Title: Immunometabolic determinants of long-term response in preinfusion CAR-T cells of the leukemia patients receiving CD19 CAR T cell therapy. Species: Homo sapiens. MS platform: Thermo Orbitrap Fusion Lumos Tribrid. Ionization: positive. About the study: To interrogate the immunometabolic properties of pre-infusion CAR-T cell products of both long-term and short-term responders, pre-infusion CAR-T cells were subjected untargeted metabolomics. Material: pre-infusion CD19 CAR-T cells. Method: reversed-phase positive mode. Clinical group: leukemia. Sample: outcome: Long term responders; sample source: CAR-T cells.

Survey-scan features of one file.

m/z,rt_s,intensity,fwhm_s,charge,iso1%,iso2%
130.0498,218,7.0e5,5,-,-,-
114.0549,218,5.4e5,13,-,-,-
115.0501,218,4.7e5,20,-,-,-
123.1168,218,3.2e5,10,-,-,-
122.0964,218,5.7e5,10,-,-,-
520.1394,218,5.1e5,179,-,-,-
115.0865,218,5.0e5,45,-,-,-
124.0586,218,1.7e5,17,-,-,-
139.0501,220,4.0e5,22,-,-,-
113.0345,221,8.2e5,11,-,-,-
129.0658,221,5.2e5,12,-,-,-
226.0426,221,3.3e5,40,-,-,-
137.1324,221,1.2e6,4,-,-,-
473.4410,221,3.3e5,38,-,-,-
228.2224,221,2.6e5,6,-,-,-
594.1582,221,1.7e5,14,-,-,-
286.0096,222,1.9e5,35,-,-,-
355.0440,222,1.7e5,8,-,-,-
137.1324,223,1.3e6,5,-,-,-
178.2831,224,3.1e5,9,-,-,-
113.9636,225,5.2e5,9,-,-,-
113.1072,225,6.5e5,22,-,-,-
131.0523,226,4.3e5,13,-,-,-
129.0546,226,2.1e5,43,-,-,-
227.0223,227,1.2e6,130,-,-,-
118.9426,227,8.4e5,6,-,-,-
224.0682,228,3.9e5,16,-,-,-
137.1324,228,1.1e6,5,-,-,-
286.9890,228,2.8e5,177,-,-,-
124.0393,229,7.0e5,5,-,-,-
130.0498,229,6.9e5,18,-,-,-
125.0363,229,6.4e5,14,-,-,-
123.1168,230,3.2e5,11,-,-,-
115.0501,231,4.4e5,10,-,-,-
135.9453,231,1.3e6,15,-,-,-
213.9226,231,2.6e5,64,-,-,-
473.4448,231,2.4e5,4,-,-,-
107.9504,232,3.4e5,110,-,-,-
115.1117,232,2.2e5,125,-,-,-
504.1083,232,2.0e5,45,-,-,-
153.9559,232,1.9e5,70,-,-,-
177.9563,232,2.3e5,72,-,-,-
137.1323,233,1.2e6,2,-,-,-
163.9402,234,9.5e5,70,-,-,-
131.0522,234,3.8e5,2,-,-,-
371.0657,234,2.0e5,24,-,-,-
122.0964,234,7.8e5,4,-,-,-
178.2862,234,2.7e5,21,-,-,-
125.0363,235,5.8e5,2,-,-,-
334.1026,235,1.2e6,3,-,-,-
990.3492,235,9.2e5,3,1,30,-
123.0804,235,6.8e5,4,-,-,-
102.1277,235,5.5e5,3,-,-,-
990.8504,235,4.5e5,3,2,62,-
1069.3780,235,4.4e5,3,1,44,-
1069.8796,235,2.7e5,3,2,70,-
198.0874,235,2.2e5,2,-,-,-
388.1096,235,1.9e5,2,-,-,-
113.9636,236,1.1e6,3,-,-,-
588.1102,236,8.8e5,3,1,20,-
667.1978,236,7.3e5,4,1,22,-
574.1616,236,5.3e5,2,-,-,-
348.0704,236,4.0e5,4,-,-,-
327.5965,236,2.8e5,2,-,-,-
381.8595,236,2.8e5,2,3,72,-
572.2857,236,2.7e5,2,2,59,-
270.2423,236,2.6e5,4,-,-,-
334.6042,236,2.3e5,3,-,-,-
223.9885,236,1.7e5,8,-,-,-
365.1124,236,1.7e5,2,-,-,-
158.0028,237,1.0e6,6,-,-,-
139.9821,237,9.6e5,4,-,-,-
166.1568,237,8.4e5,2,-,-,-
138.0427,237,7.9e5,2,-,-,-
307.0441,237,7.1e5,2,-,-,-
186.9564,237,7.1e5,8,-,-,-
121.1576,237,5.2e5,2,-,-,-
366.1330,237,5.1e5,2,-,-,-
130.0079,237,4.8e5,3,-,-,-
603.2623,237,4.6e5,2,-,-,-
128.9507,237,4.5e5,3,-,-,-
119.0352,237,3.6e5,2,-,-,-
120.0236,237,3.2e5,3,-,-,-
132.0035,237,3.0e5,3,-,-,-
168.1599,237,3.0e5,2,-,-,-
153.0407,237,2.8e5,2,-,-,-
130.9664,237,2.6e5,5,-,-,-
110.0348,237,2.6e5,2,-,-,-
114.9714,237,2.4e5,4,-,-,-
150.0143,237,2.2e5,7,-,-,-
122.0193,237,2.0e5,4,-,-,-
172.9771,237,1.8e5,11,-,-,-
149.1525,237,1.7e5,2,-,-,-
123.0997,237,9.9e5,3,-,-,-
182.9852,237,5.0e5,18,-,-,-
167.9770,237,2.3e5,3,-,-,-
156.1383,239,2.5e5,6,-,-,-
141.0658,239,8.3e5,14,1,6,-
218.1387,239,5.0e5,3,-,-,-
129.1022,239,4.2e5,24,-,-,-
185.0922,239,3.7e5,190,-,-,-
138.0549,239,2.3e5,12,-,-,-
125.0557,239,1.9e5,71,-,-,-
127.0865,240,6.1e5,4,-,-,-
125.0363,240,5.7e5,8,-,-,-
114.0549,240,5.2e5,7,1,12,-
131.0522,240,3.7e5,24,-,-,-
187.1078,240,3.5e5,190,-,-,-
389.1118,241,6.9e5,51,-,-,-
488.2350,241,4.8e5,3,-,-,-
130.0498,242,4.6e5,5,-,-,-
188.0919,242,2.8e5,4,-,-,-
150.0914,242,3.1e5,7,-,-,-
113.9636,243,1.6e6,6,1,3,4
178.1227,243,1.5e6,6,1,11,-
127.0865,243,6.3e5,6,1,10,-
154.9902,243,3.1e5,12,-,-,-
173.0784,243,1.7e5,4,-,-,-
476.1886,244,2.1e5,3,-,-,-
121.0887,245,5.2e5,5,-,-,-
136.0756,245,2.9e5,18,-,-,-
140.0817,245,1.7e5,5,-,-,-
143.0396,245,1.9e5,9,-,-,-
138.0912,246,6.2e5,4,1,9,-
124.0867,246,2.2e5,10,-,-,-
113.9636,247,1.3e6,6,-,-,-
708.1506,247,5.6e5,6,-,-,-
379.0983,247,4.5e5,5,1,12,-
131.0814,247,3.0e5,11,-,-,-
354.5790,247,2.2e5,5,-,-,-
348.0705,247,1.8e5,5,-,-,-
208.1332,247,1.7e5,5,-,-,-
378.1330,247,2.5e5,3,-,-,-
336.5344,247,1.9e5,3,3,56,-
367.1501,248,2.5e5,3,-,-,-
125.0363,248,4.2e5,7,-,-,-
610.1839,248,1.7e5,11,1,60,50
127.0865,249,5.2e5,18,-,-,-
380.1488,250,1.4e6,3,-,-,-
202.0885,250,1.1e6,3,-,-,-
178.2837,250,1.1e6,4,-,-,-
129.0658,250,5.7e5,9,-,-,-
125.9861,250,5.5e5,12,-,-,-
462.1472,250,4.4e5,4,-,-,-
139.0501,250,3.7e5,18,-,-,-
123.0402,250,2.4e5,5,-,-,-
581.1657,251,7.7e5,2,-,-,-
202.0592,251,7.2e5,4,-,-,-
149.0790,251,6.3e5,4,-,-,-
537.2018,251,1.6e6,3,-,-,-
211.0535,251,1.5e6,4,-,-,-
552.1665,251,1.4e6,2,-,-,-
183.0846,251,1.4e6,3,-,-,-
668.3446,251,1.3e6,2,-,-,-
122.0679,251,1.3e6,3,-,-,-
399.1182,251,1.3e6,3,-,-,-
387.0913,251,1.0e6,3,-,-,-
574.1484,251,1.0e6,2,-,-,-
103.0496,251,9.1e5,4,-,-,-
553.1723,251,8.5e5,2,-,-,-
587.1828,251,7.8e5,4,-,-,-
106.0731,251,5.9e5,2,-,-,-
103.0541,251,5.5e5,2,-,-,-
145.0841,251,5.3e5,2,-,-,-
165.0743,251,4.8e5,3,-,-,-
137.0789,251,4.3e5,4,-,-,-
267.0142,251,4.1e5,4,-,-,-
377.1362,251,3.8e5,3,-,-,-
131.0490,251,2.2e5,4,-,-,-
235.0645,251,2.0e5,4,-,-,-
211.0794,252,4.9e5,3,-,-,-
166.5450,252,2.7e5,3,-,-,-
251.0422,252,5.9e5,5,-,-,-
187.1078,252,2.8e5,14,-,-,-
389.1121,253,2.6e5,13,-,-,-
185.0922,254,2.7e5,62,-,-,-
131.0814,254,2.3e5,17,-,-,-
447.1180,254,1.8e5,10,-,-,-
181.1588,254,1.8e5,16,-,-,-
217.1047,255,5.2e5,4,-,-,-
123.0997,255,4.3e5,13,-,-,-
429.0889,255,1.8e5,13,1,47,-
225.0430,255,1.7e5,10,-,-,-
141.9586,255,4.4e5,16,-,-,-
178.1226,255,4.1e5,5,-,-,-
149.0449,255,2.5e5,13,-,-,-
203.0485,255,2.0e5,2,-,-,-
240.1807,255,1.8e5,4,-,-,-
231.0841,257,4.5e5,5,-,-,-
145.0353,257,2.8e5,32,-,-,-
242.1000,257,2.6e5,2,-,-,-
209.1020,257,1.7e5,5,-,-,-
113.9636,257,1.0e6,3,-,-,-
220.1180,257,6.5e5,3,-,-,-
663.6882,257,3.5e5,4,3,103,-
790.3345,257,2.0e5,4,2,92,-
730.5476,258,2.3e5,3,3,118,-
136.1120,258,1.4e6,5,1,12,-
474.1733,258,5.3e5,3,1,30,-
730.7154,258,2.6e5,2,3,71,-
